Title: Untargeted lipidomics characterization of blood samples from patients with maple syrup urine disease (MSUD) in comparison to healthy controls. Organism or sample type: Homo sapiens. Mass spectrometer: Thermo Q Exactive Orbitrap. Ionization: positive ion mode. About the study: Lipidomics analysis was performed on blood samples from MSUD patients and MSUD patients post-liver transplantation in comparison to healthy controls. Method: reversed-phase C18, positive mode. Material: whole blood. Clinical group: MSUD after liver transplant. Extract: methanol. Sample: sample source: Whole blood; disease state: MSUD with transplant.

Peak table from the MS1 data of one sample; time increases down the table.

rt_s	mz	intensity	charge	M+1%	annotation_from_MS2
194	804.6824	1.1e6	1	46
194	786.6359	8.7e5	-	-	C45H89NO7P+
194	264.2681	7.7e5	-	-
194	906.7282	5.5e5	1	56
196	843.7300	3.4e7	1	55	SM 44:1;O2, C49H99N2O6P [M+H]+
196	772.2729	6.7e6	1	75
196	666.6386	2.8e6	1	43
196	872.7085	2.7e6	1	55	C50H98NO8P [M+H]+
196	636.6284	2.5e6	-	-	Cer 41:1;O2, C41H81NO3 [M+H]+
196	865.7119	9.6e5	1	55
196	882.7268	5.6e5	1	56
196	906.7737	4.0e5	-	-
197	898.7247	1.0e6	1	57	C52H100NO8P [M+H]+
197	662.6438	6.9e5	-	-	Cer 43:2;O2, C43H83NO3 [M+H]+
198	650.6439	3.3e7	1	46
198	632.6336	8.8e6	1	46
198	676.6596	3.4e6	1	49
198	672.6259	1.6e6	1	49
198	139.1228	1.5e6	-	-
198	708.6965	1.1e6	-	-
198	658.6486	7.2e5	-	-	Cer 44:2;O2, C44H85NO3 [M+H-H2O]+
198	751.7640	5.0e5	-	-
198	738.7518	4.8e5	-	-
198	157.1699	2.7e5	-	-
200	647.4583	7.0e6	1	46
200	846.2913	2.3e6	1	84
200	369.3514	2.0e6	1	32	C27H45+
200	367.3357	1.2e6	1	33
200	858.7277	1.1e6	1	53
200	832.7139	5.9e5	-	-	PC O-40:0, C48H98NO7P [M+H]+
200	699.5946	4.5e5	-	-
200	884.7437	3.1e5	-	-	PC O-44:2, C52H102NO7P [M+H]+
201	874.7243	2.2e6	1	54	PC 42:0, C50H100NO8P [M+H]+
201	663.5705	1.4e6	-	-
201	900.7397	1.2e6	1	54
201	664.6595	1.0e6	1	47
201	295.2266	5.3e5	-	-
201	871.7623	2.8e5	-	-
201	926.7556	2.2e5	-	-	PC 46:2, C54H104NO8P [M+H]+
202	678.6752	2.8e6	1	48	Cer 44:1;O2, C44H87NO3 [M+H]+
202	736.6440	2.6e6	-	-
202	383.3306	1.0e6	1	28	C27H43O+
202	660.6645	6.8e5	-	-
202	920.3104	6.5e5	1	85
202	890.7789	4.5e5	1	65
204	888.7656	2.6e5	1	66
204	789.6782	2.5e5	-	-
205	738.6603	5.0e6	-	-
205	902.7545	4.3e5	-	-	PC 44:0, C52H104NO8P [M+H]+
206	790.6913	2.1e6	1	54
206	840.7064	4.3e5	-	-
207	816.7058	5.8e6	1	53
207	740.6754	4.9e6	1	49
207	842.7218	2.7e6	1	66
207	892.7380	8.8e5	-	-	TG 54:8, C57H94O6 [M+NH4]+
209	818.7219	1.8e7	1	55
209	792.7066	1.3e7	1	54
209	766.6908	6.1e6	-	-
209	894.7531	5.1e6	1	66
209	868.7376	3.4e6	-	-
209	880.7163	2.4e6	-	-
209	918.7532	1.0e6	-	-
209	167.1544	2.8e5	-	-
210	870.7531	1.5e7	1	59
210	844.7374	1.2e7	1	57
210	920.7685	3.5e6	1	61
210	478.3889	1.1e6	1	34	C29H52NO4+
210	506.4204	3.1e5	1	29
210	807.7224	2.8e5	-	-
211	820.7374	2.5e7	1	56
211	896.7684	1.6e7	1	64	TG 54:6, C57H98O6 [M+NH4]+
211	794.7213	1.5e7	1	55
211	768.7057	4.9e6	1	53
211	946.7835	1.6e6	1	70
211	858.7537	1.2e6	1	56
211	885.7690	3.6e5	-	-
211	937.7949	3.2e5	-	-
211	149.0234	2.7e5	-	-	C8H5O3+
213	872.7684	7.3e7	1	61
213	846.7530	2.5e7	1	60	TG 50:3, C53H96O6 [M+NH4]+
213	899.7873	2.0e7	-	-
213	922.7833	7.1e6	1	65
213	130.1591	1.6e6	1	10	C8H20N+
213	948.7984	1.5e6	1	71
213	913.7958	1.3e6	1	62
213	942.8472	1.2e6	1	70
213	782.7216	9.0e5	1	61	TG 45:0, C48H92O6 [M+NH4]+
213	956.8614	8.3e5	1	50
213	893.6982	8.3e5	-	-
213	877.7227	8.2e5	-	-
213	835.7549	7.0e5	-	-
213	939.8106	5.9e5	-	-
213	809.7387	3.7e5	-	-
213	851.7080	2.8e5	-	-
213	520.4358	2.7e5	-	-
214	849.7720	2.0e7	1	84
214	822.7513	1.6e7	1	54	TG 48:1, C51H96O6 [M+NH4]+
214	924.7980	6.9e6	1	62
214	797.7401	2.6e6	-	-
214	860.7681	1.9e6	-	-	TG 51:3, C54H98O6 [M+NH4]+
214	169.1699	6.5e5	1	14
214	575.5022	5.2e5	1	34	C37H67O4+
214	892.8261	3.8e5	-	-
214	523.4721	2.8e5	-	-
214	284.9721	2.3e5	-	-
214	197.2012	2.3e5	-	-
215	875.7873	5.3e7	-	-
215	900.7983	3.6e7	1	64
215	690.6171	1.0e7	1	51
215	862.7837	1.7e6	1	67
215	944.8623	1.4e6	1	65
215	915.8111	1.1e6	-	-
215	810.7527	1.1e6	1	58
215	836.7681	1.0e6	-	-
215	958.8771	9.6e5	1	65
215	889.7999	9.6e5	-	-
215	895.7133	9.3e5	-	-
215	951.8180	6.8e5	1	93
215	879.7380	6.3e5	-	-
215	932.8608	5.2e5	-	-
215	941.8265	4.9e5	-	-
215	970.8767	4.8e5	-	-
215	601.5182	4.8e5	1	40
215	984.8899	3.5e5	-	-
215	919.8467	3.1e5	-	-
216	369.3510	3.6e7	1	29
216	666.6173	3.0e7	1	49
216	1317.2099	3.8e6	1	34
216	225.2089	1.1e6	1	10
216	946.8759	9.9e5	1	57	C60H116NO6+
216	492.4044	9.2e5	1	30	C30H54NO4+
216	501.4085	8.2e5	1	26
216	577.5181	8.0e5	1	31
216	515.4252	7.9e5	1	39
216	211.1933	6.3e5	-	-
216	917.8286	6.3e5	-	-
216	960.8907	6.2e5	-	-
216	239.2246	6.0e5	-	-
216	529.4400	5.4e5	1	39
216	487.3923	5.4e5	1	29
216	161.1323	4.6e5	-	-	C12H17+
216	603.5342	4.5e5	-	-
216	897.7267	4.4e5	-	-
216	147.1167	3.8e5	-	-
216	920.8584	3.2e5	-	-
216	243.2104	3.2e5	-	-
216	175.1479	3.0e5	-	-
216	972.8924	2.8e5	-	-
216	570.4572	2.7e5	1	28	C29H64NO9+
216	241.2215	2.7e5	-	-
216	934.8733	2.5e5	1	58
216	257.2260	2.4e5	-	-
218	878.8087	1.0e7	1	28
218	890.8146	9.7e5	1	66
218	183.1856	5.5e5	1	13	C11H23N2+
218	838.7824	4.8e5	1	69
218	155.1543	4.3e5	1	11
218	1291.1976	2.9e5	1	88
219	1319.2297	2.4e6	1	91
219	669.6332	1.3e6	-	-
219	930.8443	1.1e6	1	68
221	256.2635	8.8e5	1	18	C16H34NO+
221	338.3416	3.7e5	1	25	C22H44NO+
223	284.2948	5.9e5	1	19
286	161.0446	5.6e5	1	6	C6H9O5+
286	323.0975	3.1e5	1	15
287	199.0014	5.0e5	-	-
287	132.1385	4.3e5	1	7
287	263.1706	4.1e5	1	15
287	203.1130	4.1e5	-	-
287	244.1397	4.1e5	-	-
287	184.0821	3.6e5	-	-
287	200.0596	3.1e5	-	-
287	261.1811	3.1e5	-	-
287	139.9881	2.7e5	-	-
287	235.2383	2.4e5	-	-
288	345.0796	7.9e5	1	15
290	146.1654	2.7e5	-	-	spermidine, C7H19N3 [M+H]+
291	277.1760	2.2e6	1	12
